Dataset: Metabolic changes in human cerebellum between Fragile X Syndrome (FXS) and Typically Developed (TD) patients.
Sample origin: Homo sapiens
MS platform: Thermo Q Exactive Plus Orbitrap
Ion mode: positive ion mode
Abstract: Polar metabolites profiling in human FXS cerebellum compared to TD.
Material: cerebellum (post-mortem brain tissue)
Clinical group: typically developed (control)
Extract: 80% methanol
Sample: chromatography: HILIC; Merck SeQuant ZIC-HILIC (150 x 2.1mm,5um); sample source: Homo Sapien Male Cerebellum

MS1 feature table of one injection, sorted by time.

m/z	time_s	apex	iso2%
420.331	949	2.0e4	-
284.961	950	3.2e4	-
253.216	950	2.9e4	-
685.203	950	2.4e4	-
98.060	950	2.3e4	-
155.047	950	2.3e4	-
160.108	950	1.9e4	-
127.075	952	1.8e4	-
753.517	953	2.3e4	-
258.170	953	2.3e4	-
159.149	953	2.1e4	-
308.007	955	2.5e4	-
131.082	956	2.1e4	-
174.149	956	1.9e4	-
244.227	956	1.9e4	-
169.086	956	1.9e4	-
796.540	958	2.6e4	-
169.097	958	2.4e4	-
211.133	958	2.3e4	-
286.212	958	2.3e4	-
226.180	958	2.1e4	-
204.123	958	2.1e4	-
232.154	958	1.9e4	-
212.087	959	5.7e4	-
98.985	959	3.3e4	-
82.014	959	3.0e4	-
137.025	959	2.5e4	-
141.066	959	2.3e4	-
118.069	959	2.1e4	-
165.091	959	2.1e4	-
105.070	959	2.0e4	-
223.096	959	1.8e4	-
143.011	960	2.3e4	-
325.143	960	2.2e4	-
258.939	962	2.6e4	-
128.082	962	1.7e4	-
294.227	963	2.5e4	-
119.090	965	2.6e4	-
420.332	965	2.4e4	-
182.118	966	3.0e4	-
